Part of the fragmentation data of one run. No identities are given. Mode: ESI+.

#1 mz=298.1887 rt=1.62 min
82.035   214; 91.026   36; 100.048   999; 101.052   38; 107.022   43; 116.045   51; 120.054   51; 144.057   51
145.078   42; 160.077   51; 170.076   47; 171.084   72; 172.091   50; 198.107   38; 200.124   102; 224.125   57
226.139   60; 262.167   50; 278.160   46; 280.177   46; 296.208   35; 298.187   48

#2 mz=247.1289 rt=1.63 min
84.999   206; 118.039   458; 142.042   64; 143.049   110; 144.057   305; 146.037   999; 147.040   71; 170.039   123
188.052   364; 189.055   37

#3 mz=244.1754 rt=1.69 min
79.024   240; 81.040   560; 82.042   52; 84.999   999; 91.026   93; 97.036   97; 105.042   96; 109.038   519
110.042   57; 117.044   62; 118.039   328; 123.079   55; 131.062   81; 136.037   91; 143.049   140; 144.058   207
144.078   94; 146.037   677; 170.039   80; 188.051   250; 208.152   63; 226.164   62

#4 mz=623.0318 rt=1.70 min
289.932   55; 291.926   56; 331.945   64; 351.950   67; 393.963   142; 395.964   39; 413.972   120; 415.967   128
455.982   156; 457.978   54; 475.990   190; 477.984   325; 478.984   39; 540.003   880; 541.007   85; 558.016   276
623.032   999

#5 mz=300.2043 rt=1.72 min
72.049   31; 82.035   203; 100.048   999; 101.050   53; 157.068   32; 160.077   31; 170.078   33; 171.083   137
172.090   117; 182.074   44; 185.099   38; 195.088   52; 196.089   45; 197.101   43; 198.108   34; 200.126   162
224.128   40; 226.142   102; 228.084   40; 298.183   37

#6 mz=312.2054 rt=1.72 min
86.066   30; 96.053   210; 100.048   112; 114.065   999; 115.070   72; 121.041   42; 123.053   34; 124.981   65
136.048   34; 144.057   37; 164.996   82; 198.105   59; 208.117   52; 236.113   108; 237.117   40; 280.177   42
294.193   47; 312.204   56

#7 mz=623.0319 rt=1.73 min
289.931   38; 291.929   38; 331.947   84; 351.953   60; 393.963   171; 413.970   116; 415.965   119; 455.982   169
457.980   57; 475.988   174; 477.985   285; 540.003   820; 541.008   109; 558.015   306; 623.032   999

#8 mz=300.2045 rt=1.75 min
72.049   32; 82.035   229; 83.038   31; 100.048   999; 101.051   54; 105.043   38; 144.058   39; 170.075   31
171.083   117; 172.091   105; 182.079   47; 184.090   34; 185.099   40; 195.089   62; 196.093   57; 197.100   51
198.106   41; 200.124   171; 201.128   42; 224.126   68; 226.142   125; 228.085   33

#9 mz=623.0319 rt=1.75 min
289.932   50; 331.943   102; 351.951   58; 393.962   144; 413.970   119; 415.966   114; 455.983   120; 457.978   60
475.991   167; 477.986   278; 540.004   822; 541.005   101; 558.014   212; 623.032   999

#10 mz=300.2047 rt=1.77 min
72.049   35; 82.035   220; 86.067   52; 100.048   999; 101.051   57; 134.073   30; 144.059   32; 168.060   33
170.075   46; 171.084   96; 172.091   81; 182.078   33; 185.100   30; 195.084   38; 196.093   40; 197.103   52
200.125   119; 224.126   41; 226.141   83; 298.189   38

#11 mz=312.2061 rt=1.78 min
96.052   263; 100.047   105; 114.065   999; 115.068   37; 120.058   44; 121.038   46; 124.980   83; 144.058   31
164.997   69; 185.078   30; 198.109   53; 208.114   80; 236.113   120; 280.178   39

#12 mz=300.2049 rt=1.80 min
82.035   220; 100.048   999; 101.051   61; 144.057   39; 157.112   34; 171.083   102; 172.092   42; 195.086   52
196.092   32; 198.108   31; 200.125   102; 226.142   70; 298.188   32

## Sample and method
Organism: Chalciporus piperatus
Acquired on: impact HD
Material: mushroom fruiting body tissue
Extract: methanol
Setting: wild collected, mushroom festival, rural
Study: Mount Pisgah Mushrooms 2019 Samples
Accession: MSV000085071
